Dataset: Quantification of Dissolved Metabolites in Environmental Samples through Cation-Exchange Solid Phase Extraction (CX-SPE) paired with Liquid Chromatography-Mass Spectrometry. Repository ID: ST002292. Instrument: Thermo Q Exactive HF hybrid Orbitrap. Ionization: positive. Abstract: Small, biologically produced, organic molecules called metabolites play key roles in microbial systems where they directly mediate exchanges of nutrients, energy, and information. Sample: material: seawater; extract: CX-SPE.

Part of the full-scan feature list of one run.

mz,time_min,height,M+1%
281.150,9.33,1.7e4,-
474.145,9.35,8.0e4,-
136.022,9.35,6.1e4,-
464.993,9.35,3.7e4,-
466.991,9.35,2.8e4,-
86.097,9.35,2.0e4,-
173.071,9.35,1.8e4,-
412.390,9.37,7.0e4,-
211.868,9.37,1.5e4,-
275.104,9.38,2.3e4,-
554.733,9.38,1.8e4,-
232.062,9.40,3.4e4,-
551.211,9.40,2.2e4,-
397.398,9.40,2.2e4,-
218.936,9.40,2.1e4,-
540.230,9.40,2.0e4,-
88.022,9.40,1.6e4,-
714.212,9.41,2.1e4,-
371.092,9.41,1.9e4,-
155.054,9.41,1.8e4,-
400.888,9.41,1.8e4,-
272.152,9.41,1.5e4,-
176.093,9.46,8.4e4,-
216.124,9.46,8.2e4,-
164.118,9.46,8.0e4,-
134.071,9.46,7.7e4,-
160.108,9.46,7.7e4,-
155.082,9.46,7.6e4,-
89.035,9.46,7.4e4,-
246.134,9.46,7.1e4,-
139.123,9.46,7.0e4,-
130.061,9.46,6.9e4,-
169.097,9.46,6.9e4,-
189.114,9.46,6.9e4,-
127.062,9.46,6.3e4,-
121.076,9.46,6.3e4,-
273.147,9.46,6.1e4,-
137.107,9.46,5.7e4,-
188.093,9.46,5.7e4,-
148.097,9.46,5.4e4,-
161.092,9.46,5.3e4,-
174.087,9.46,5.0e4,-
243.135,9.46,4.9e4,-
76.076,9.46,4.9e4,-
138.055,9.46,4.7e4,-
420.121,9.46,4.7e4,-
215.103,9.46,4.5e4,-
84.045,9.46,3.8e4,-
239.149,9.46,3.5e4,-
96.081,9.46,3.5e4,-
227.226,9.46,3.5e4,-
157.134,9.46,3.4e4,-
230.150,9.46,3.4e4,-
244.118,9.46,3.3e4,-
176.140,9.46,3.3e4,-
156.991,9.46,3.1e4,-
153.066,9.46,3.1e4,-
416.216,9.49,1.7e4,-
93.034,9.51,2.1e4,-
170.027,9.52,1.9e4,-
180.102,9.54,1.7e4,-
397.398,9.56,1.8e4,-
353.207,9.57,1.9e4,-
315.301,9.57,1.4e4,-
155.093,9.59,8.4e4,-
153.114,9.59,8.2e4,-
131.082,9.59,8.1e4,-
116.082,9.59,7.6e4,-
137.082,9.59,7.5e4,-
170.093,9.59,6.9e4,-
251.055,9.59,6.6e4,-
101.108,9.59,6.3e4,-
169.109,9.59,6.2e4,-
139.098,9.59,6.1e4,-
99.067,9.59,5.5e4,-
106.053,9.59,4.9e4,-
179.093,9.59,4.6e4,-
123.067,9.59,4.5e4,-
157.109,9.59,4.0e4,-
152.071,9.59,3.4e4,-
183.124,9.59,3.1e4,-
220.119,9.59,2.7e4,-
142.123,9.59,2.6e4,-
226.108,9.59,2.2e4,-
227.175,9.59,2.1e4,-
350.612,9.59,2.0e4,-
180.109,9.59,2.0e4,-
245.150,9.59,2.0e4,-
302.305,9.59,1.9e4,-
159.113,9.59,1.7e4,-
98.097,9.59,1.5e4,-
185.129,9.59,1.5e4,-
456.027,9.60,7.2e4,-
369.101,9.60,2.8e4,-
137.071,9.60,2.1e4,-
217.089,9.60,2.0e4,-
316.188,9.60,1.8e4,-
67.030,9.60,1.6e4,-
186.222,9.60,1.6e4,-
108.081,9.60,1.5e4,-
237.076,9.62,2.7e4,-
250.178,9.62,1.5e4,-
275.104,9.64,2.1e4,-
226.211,9.64,1.5e4,-
431.014,9.65,8.3e4,-
448.164,9.65,2.7e4,-
216.067,9.67,2.2e4,-
150.113,9.67,2.1e4,-
200.103,9.67,2.0e4,-
133.063,9.68,2.5e4,-
175.108,9.68,2.2e4,-
86.072,9.68,1.8e4,-
113.083,9.70,3.4e4,-
336.181,9.70,1.9e4,-
138.055,9.70,1.9e4,-
155.054,9.70,1.6e4,-
439.211,9.71,4.3e4,-
370.963,9.71,2.9e4,-
142.080,9.71,2.4e4,-
182.129,9.71,2.4e4,-
456.156,9.71,2.3e4,-
162.103,9.71,2.1e4,-
135.044,9.71,1.9e4,-
164.118,9.71,1.6e4,-
316.188,9.73,2.3e4,-
233.112,9.73,1.8e4,-
249.124,9.73,1.7e4,-
170.027,9.73,1.7e4,-
165.066,9.73,1.7e4,-
579.278,9.73,1.6e4,-
302.244,9.74,5.3e4,-
178.058,9.74,2.9e4,-
133.105,9.74,2.1e4,-
128.071,9.74,2.0e4,-
166.086,9.74,2.0e4,-
68.050,9.74,2.0e4,-
121.076,9.74,2.0e4,-
281.150,9.74,1.8e4,-
406.203,9.76,3.4e4,-
355.935,9.76,2.7e4,-
224.100,9.76,2.4e4,-
380.173,9.76,2.2e4,-
358.162,9.76,2.1e4,-
148.112,9.76,1.9e4,-
198.149,9.76,1.7e4,-
521.217,9.78,3.1e4,-
369.102,9.78,2.8e4,-
421.173,9.78,1.8e4,-
158.096,9.78,1.6e4,-
105.070,9.78,1.5e4,-
166.975,9.79,8.5e4,-
145.986,9.79,2.6e4,-
243.150,9.79,1.7e4,-
467.147,9.81,6.5e4,-
539.227,9.81,6.4e4,-
112.062,9.81,4.5e4,-
120.081,9.81,1.9e4,-
318.301,9.81,1.7e4,-
104.107,9.81,1.6e4,-
272.152,9.81,1.6e4,-
252.049,9.83,7.2e4,-
397.974,9.83,2.3e4,-
154.050,9.83,2.1e4,-
317.171,9.83,2.1e4,-
149.060,9.83,1.5e4,-
315.158,9.83,1.4e4,-
153.066,9.83,1.4e4,-
289.176,9.84,1.9e4,-
108.045,9.84,1.8e4,-
164.107,9.84,1.3e4,-
63.064,9.84,1.3e4,-
284.161,9.89,2.3e4,-
133.063,9.89,2.1e4,-
261.121,9.89,2.0e4,-
316.015,9.89,1.7e4,-
98.097,9.89,1.7e4,-
106.053,9.90,4.7e4,-
170.118,9.90,2.3e4,-
212.901,9.90,2.1e4,-
173.071,9.90,2.1e4,-
111.017,9.90,1.9e4,-
131.163,9.90,1.8e4,-
186.222,9.90,1.6e4,-
151.062,9.92,4.7e4,-
340.620,9.92,2.5e4,-
515.988,9.92,2.0e4,-
108.081,9.92,1.8e4,-
140.107,9.92,1.5e4,-
198.185,9.92,1.3e4,-
79.042,9.94,2.3e4,-
176.139,9.94,1.8e4,-
563.079,9.94,1.8e4,-
429.700,9.94,1.8e4,-
114.055,9.94,1.6e4,-
157.134,9.94,1.4e4,-
88.022,9.95,2.1e4,-
84.081,9.95,1.7e4,-
245.113,9.95,1.7e4,-
140.143,9.95,1.4e4,-
131.126,9.97,1.7e4,-
